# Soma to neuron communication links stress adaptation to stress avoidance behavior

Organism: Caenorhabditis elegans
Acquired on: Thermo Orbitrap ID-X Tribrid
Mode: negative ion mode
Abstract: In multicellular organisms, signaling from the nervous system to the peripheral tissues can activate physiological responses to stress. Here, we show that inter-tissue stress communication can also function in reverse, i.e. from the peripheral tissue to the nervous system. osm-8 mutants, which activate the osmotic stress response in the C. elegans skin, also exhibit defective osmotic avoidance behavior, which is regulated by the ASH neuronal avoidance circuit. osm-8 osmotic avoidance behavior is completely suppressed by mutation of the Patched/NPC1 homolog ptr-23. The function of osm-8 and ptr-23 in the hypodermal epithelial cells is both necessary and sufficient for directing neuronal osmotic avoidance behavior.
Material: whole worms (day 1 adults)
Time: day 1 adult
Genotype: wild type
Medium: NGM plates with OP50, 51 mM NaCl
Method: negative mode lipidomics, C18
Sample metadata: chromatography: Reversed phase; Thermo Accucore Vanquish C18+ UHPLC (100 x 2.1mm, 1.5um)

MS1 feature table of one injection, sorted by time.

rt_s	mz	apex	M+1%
1034	782.6501	4.5e5	52
1034	698.5930	4.1e5	62
1034	906.8481	3.8e5	67
1034	714.5874	3.6e5	37
1034	705.5668	3.3e5	40
1034	599.5253	3.1e5	-
1034	878.8161	3.0e5	41
1034	1282.1390	2.9e5	108
1034	711.5888	2.8e5	57
1034	683.6341	2.7e5	-
1034	706.6099	2.5e5	56
1034	838.6765	2.4e5	-
1034	638.5725	2.2e5	-
1034	780.5646	2.1e5	53
1034	780.6351	1.9e5	-
1034	756.6346	1.9e5	-
1034	862.6530	1.8e5	54
1034	824.6615	1.7e5	-
1034	810.6461	1.6e5	-
1034	762.5915	1.6e5	-
1034	794.6513	1.6e5	-
1034	791.5364	1.3e5	-
1034	750.6241	1.3e5	-
1034	738.6243	1.2e5	-
1034	750.5864	1.2e5	-
1034	854.6717	1.0e5	-
1034	784.6293	5.9e4	-
1036	742.6184	1.6e5	-
1036	461.2753	1.1e5	-
1039	814.5859	4.7e5	54
1039	690.5802	4.5e5	-
1039	776.6399	3.6e5	-
1039	941.6925	3.4e5	52
1039	905.7116	2.2e5	-
1039	375.2022	1.7e5	-
1039	877.7000	1.6e5	82
1039	449.2027	9.1e4	-
1039	333.1918	9.1e4	-
1040	513.4885	3.4e5	-
1040	648.5930	2.0e5	-
1040	892.7157	1.9e5	-
1040	817.6555	1.3e5	-
1040	744.6349	1.2e5	-
1040	397.1866	7.0e4	-
1040	332.1431	5.6e4	-
1040	358.1949	5.6e4	-
1040	573.2913	5.4e4	-
1040	462.2424	5.3e4	-
1040	453.2341	5.2e4	-
1042	768.5921	5.4e5	57
1042	758.6143	4.9e5	59
1042	666.6040	3.4e5	-
1042	854.5881	1.2e5	-
1042	463.2183	9.2e4	-
1042	413.2178	8.2e4	-
1042	355.2850	7.8e4	-
1042	741.6252	7.2e4	-
1042	297.2071	6.4e4	-
1042	256.1998	6.1e4	-
1042	505.2289	5.9e4	-
1042	487.2909	5.8e4	-
1042	547.3123	5.3e4	-
1043	826.5935	3.6e5	-
1043	680.5830	3.1e5	39
1043	934.6979	3.0e5	57
1043	972.6434	2.0e5	-
1043	403.2334	1.2e5	-
1043	327.1812	1.1e5	-
1043	431.1921	1.1e5	-
1043	858.6654	9.6e4	-
1043	417.1764	8.7e4	-
1043	473.2747	7.2e4	-
1043	271.2278	7.1e4	-
1043	551.2706	6.6e4	-
1043	457.2805	6.4e4	-
1043	393.2128	5.4e4	-
1045	389.1814	2.6e5	20
1045	431.2284	2.1e5	-
1045	655.5632	1.8e5	-
1045	473.2390	1.3e5	-
1045	1000.7348	9.5e4	-
1045	529.2652	9.1e4	-
1045	429.2491	8.5e4	-
1045	533.2602	8.4e4	-
1045	503.2496	7.9e4	-
1045	575.3072	6.3e4	-
1045	299.2591	6.1e4	-
1045	401.2542	6.1e4	-
1045	475.2910	5.9e4	-
1045	545.2966	5.8e4	-
1045	367.2851	5.6e4	-
1045	425.3269	5.5e4	-
1045	383.2436	5.3e4	-
1047	749.5872	4.9e5	57
1047	862.6525	1.2e5	-
1047	319.1761	1.1e5	-
1047	325.1656	1.0e5	-
1047	311.1863	9.8e4	-
1047	892.6760	9.2e4	-
1047	283.2278	8.5e4	-
1047	870.6669	8.0e4	-
1047	413.1815	7.5e4	-
1047	787.6325	7.0e4	-
1047	475.2183	6.7e4	-
1047	257.1757	6.6e4	-
1047	549.2918	6.5e4	-
1047	547.2758	6.5e4	-
1047	399.2750	6.4e4	-
1047	374.1899	6.2e4	-
1047	419.2647	6.0e4	-
1047	515.2859	5.9e4	-
1047	441.2856	5.3e4	-
1048	971.7029	2.4e5	58
1048	880.6043	2.1e5	59
1048	297.1343	1.3e5	-
1048	255.0874	1.2e5	-
1048	473.2835	1.2e5	39
1048	419.1920	1.1e5	-
1048	363.2021	1.1e5	-
1048	259.0822	9.5e4	-
1048	417.2491	9.5e4	-
1048	355.1759	9.4e4	-
1048	926.6849	9.2e4	-
1048	311.1500	8.2e4	-
1048	503.2860	8.0e4	-
1048	493.2654	7.9e4	-
1048	285.0980	7.4e4	-
1048	437.4361	7.2e4	-
1048	451.2182	6.6e4	-
1048	369.1553	6.0e4	-
1048	515.2498	5.9e4	-
1048	591.3025	5.7e4	-
1048	501.2339	5.5e4	-
1048	387.2384	5.5e4	-
1048	441.2127	5.5e4	-
1050	760.5856	4.8e5	53
1050	403.1970	1.8e5	-
1050	287.1499	1.2e5	-
1050	317.1969	1.0e5	-
1050	641.5361	8.9e4	-
1050	329.2333	8.2e4	-
1050	385.2593	7.2e4	-
1050	349.1501	7.0e4	-
1050	346.1586	5.5e4	-
1050	369.2645	5.5e4	-
1051	844.6865	3.1e5	54
1051	757.6226	2.4e5	-
1051	986.7119	1.9e5	-
1051	682.5260	1.2e5	-
1051	285.1707	1.1e5	-
1051	655.5073	7.2e4	-
1051	274.1377	6.6e4	-
1053	730.5736	4.4e5	45
1053	759.5352	1.7e5	-
1053	730.5474	1.4e5	-
1053	1003.7285	1.3e5	-
1053	269.1757	1.0e5	-
1053	459.2231	9.8e4	-
1053	277.1292	8.1e4	-
1056	826.5936	5.4e5	45
1056	672.5701	4.1e5	-
1056	796.5756	3.5e5	-
1056	1382.1914	1.2e5	-
1056	787.3763	7.9e4	-
1056	383.1709	6.3e4	-
1056	695.5744	5.8e4	-
1056	375.2386	5.3e4	-
1057	888.6689	4.3e5	63
1057	705.5672	3.4e5	60
1057	927.7131	2.3e5	-
1057	787.6322	1.1e5	-
1057	908.5960	8.6e4	-
1057	341.1967	8.5e4	-
1057	517.2653	7.6e4	-
1057	421.2441	6.4e4	-
1057	271.0823	5.9e4	-
1059	754.5650	2.9e5	-
1059	736.6074	9.4e4	-
1059	337.2360	7.4e4	-
1059	318.1639	7.4e4	-
1059	297.1707	6.8e4	-
1059	257.2397	6.2e4	-
1060	687.5568	4.3e5	-
1060	704.5959	2.6e5	-
1060	722.6299	2.1e5	-
1060	782.6092	1.9e5	-
1060	692.6197	1.6e5	-
1060	285.2710	6.9e4	-
1060	295.2277	6.2e4	-
1062	624.5927	5.4e5	40
1062	873.7057	5.2e5	61
1062	687.5884	5.1e5	36
1062	838.5930	3.1e5	61
1062	868.6036	2.8e5	44
1062	856.6874	2.7e5	-
1062	717.5666	1.0e5	-
1062	728.5595	8.0e4	-
1062	389.2908	7.1e4	-
1063	253.1082	1.0e5	-
1063	268.2362	6.5e4	-
1065	732.5906	2.1e5	-
1065	695.5942	1.5e5	-
1065	443.1922	9.5e4	-
1065	738.6273	8.9e4	-
1065	280.2362	6.5e4	-
1065	447.2597	5.9e4	-
1065	355.2123	5.5e4	-
1066	649.5890	4.9e5	37
1066	861.7054	4.6e5	58
1066	752.6406	3.7e5	51
1066	712.6090	2.7e5	-
1066	756.5426	2.5e5	57
1066	696.5818	2.2e5	-
1066	724.6095	2.1e5	69
1066	726.6247	1.7e5	-
1066	862.8221	1.6e5	-
1066	804.4482	1.6e5	-
1066	754.6552	1.5e5	-
1066	838.6769	1.3e5	-
1066	740.6408	1.2e5	44
1066	794.6510	1.2e5	-
1066	770.6512	1.0e5	-
1066	764.6407	1.0e5	-
1066	810.6816	9.1e4	-
1066	764.5706	9.1e4	-
1066	501.3066	8.3e4	-
1066	694.5979	7.4e4	-
1066	775.5409	7.0e4	-
1066	521.2601	6.1e4	-
1068	682.5987	5.6e5	55
1068	750.5859	5.3e5	56
1068	782.6507	4.8e5	45
1068	786.5532	3.0e5	-
1068	796.6659	2.7e5	64
1068	890.8532	2.6e5	-
1068	780.6356	1.7e5	-
1068	920.8635	1.5e5	-
1068	720.6251	1.4e5	-
1068	690.6146	1.2e5	-
1068	679.5992	8.8e4	-
1068	710.6294	8.1e4	-
1068	776.6100	6.9e4	-
1068	754.6197	6.7e4	-
1069	405.1763	1.6e5	-
1069	313.2383	1.5e5	-
1069	696.5417	1.3e5	-
1069	700.6375	1.3e5	-
1069	755.5821	9.8e4	-
1069	347.1345	7.4e4	-
1069	882.7034	6.4e4	-
1069	299.0062	6.3e4	-
1069	418.2161	5.3e4	-
1071	654.6037	3.5e5	-
1071	727.5725	1.3e5	-
1071	374.1899	6.9e4	-
1072	814.6769	4.5e5	46
1072	818.5786	3.2e5	-
1072	714.6248	2.6e5	-
1072	842.6714	2.2e5	-
1072	1456.2288	1.8e5	-
1072	756.6375	1.5e5	-
1072	757.6303	1.4e5	-
1072	953.8933	1.3e5	-
1072	758.6501	1.1e5	-
1072	413.1813	9.1e4	-
1072	729.6027	8.6e4	-
1072	369.1916	6.6e4	-
1072	256.1997	5.8e4	-
1072	419.2647	5.7e4	-
1074	667.5516	5.3e5	40
1074	968.7007	4.0e5	77
1074	889.6722	2.9e5	-
1074	862.6529	1.5e5	-
1074	728.5595	1.3e5	45
1074	869.6074	1.2e5	-
1074	955.7083	8.2e4	-
1074	471.2234	7.5e4	-
1074	457.2804	6.7e4	-
1074	507.2445	5.8e4	-
1075	620.5619	3.0e5	39
1075	255.1237	1.4e5	-
1075	343.1396	1.3e5	-
1075	840.6078	1.3e5	64
1075	399.2385	9.6e4	-
1075	341.2330	9.1e4	-
1075	537.3466	8.3e4	-
1075	361.2229	8.3e4	-
1075	723.6335	8.0e4	-
1075	457.2077	7.5e4	-
1075	339.1810	6.8e4	-
1075	357.2280	6.7e4	-
1075	397.1865	6.5e4	-
1075	463.3277	6.1e4	-
1075	519.2445	5.8e4	-
1077	985.7183	2.6e5	61
1077	473.2834	9.0e4	-
1077	271.1550	8.8e4	-
1077	289.9926	7.9e4	-
1077	503.2496	7.7e4	-
1077	329.2332	7.6e4	-
1077	369.2643	5.5e4	-
1077	447.2597	5.3e4	-
1077	425.3269	5.2e4	-
1079	259.1185	5.0e5	15
1079	812.6166	3.7e5	52
1079	902.6845	2.6e5	47
1079	273.0979	2.6e5	-
1079	719.5829	2.1e5	50
1079	876.6684	9.5e4	75
1079	906.6913	9.2e4	-
1079	259.0822	8.8e4	-
1079	452.1770	6.4e4	-
1079	314.0099	6.2e4	-
1079	273.1708	5.3e4	-
1080	858.7020	3.3e5	-
1080	1000.7269	2.3e5	54
1080	579.5720	1.4e5	-
1080	775.6060	9.7e4	-
1080	291.1449	8.7e4	-
1080	290.9687	6.8e4	-
1080	757.9645	6.7e4	-
1080	879.6712	5.9e4	-
1080	470.1877	5.4e4	-
1080	271.0823	5.4e4	-
1082	257.1393	2.2e5	-
1082	369.3007	7.8e4	-
1082	311.1499	6.5e4	-
1082	353.2695	5.8e4	-
1082	436.1822	5.8e4	-
1082	454.1927	5.3e4	-
1083	743.5827	3.1e5	59
1083	299.2590	7.0e4	-
1083	451.2182	6.0e4	-
1083	335.1710	5.2e4	-
1085	935.7424	3.6e5	52
1085	535.2759	1.0e5	-
1085	387.0258	7.0e4	-
1085	421.2439	6.4e4	-
1085	299.2016	5.6e4	-
1085	305.1241	5.4e4	-
1085	561.2913	5.3e4	-
1086	764.6011	4.8e5	67
1086	707.5825	3.5e5	50
1086	796.6667	3.1e5	-
1086	407.1920	1.5e5	-
1086	305.0230	1.2e5	-
1086	519.2808	1.1e5	-
1086	978.7523	9.8e4	-
1086	311.2955	8.0e4	-
1086	363.1658	8.0e4	-
1086	289.1656	7.4e4	-
1086	315.1085	7.4e4	-
1086	473.2022	6.5e4	-
1086	952.7370	6.2e4	-
1086	521.2602	5.9e4	-
1086	334.1588	5.7e4	-
1086	549.2912	5.7e4	-
1086	535.3122	5.5e4	-
1086	509.2602	5.5e4	-
1088	413.2177	9.2e4	-
1088	427.1971	6.7e4	-
1088	487.2181	6.1e4	-
1088	591.3382	5.6e4	-
1088	297.2070	5.4e4	-
1088	283.0285	5.2e4	-
1089	602.5517	2.0e5	35
1089	389.2177	1.3e5	-
1089	329.1242	9.8e4	-
1089	466.3101	8.0e4	-
1089	255.1601	7.2e4	-
1089	443.2648	7.1e4	-
1089	359.1345	6.4e4	-
1089	371.2800	6.2e4	-
1089	272.1220	6.2e4	-
1089	547.2759	5.6e4	-
1089	432.2316	5.5e4	-
1089	447.1869	5.2e4	-
1091	644.5753	5.6e5	-
1091	730.6349	4.9e5	46
1091	745.6306	4.9e5	-
1091	750.6219	3.3e5	48
1091	882.6194	2.9e5	-
1091	722.5912	2.7e5	-
1091	654.6039	2.6e5	-
1091	676.6238	1.3e5	-
1091	285.0979	1.0e5	-
1091	493.2289	9.0e4	-
1091	269.1031	9.0e4	-
1091	317.9766	7.2e4	-
1091	399.2747	5.7e4	-
1092	770.6058	2.6e5	57
1092	297.2798	1.3e5	-
1092	301.2172	8.2e4	-
1094	655.5515	2.6e5	-
1094	1002.7509	1.8e5	-
1094	1452.2321	9.4e4	119
1094	301.2020	8.7e4	-
1094	299.0061	8.7e4	-
1094	465.2339	7.9e4	-
1094	271.2278	7.7e4	-
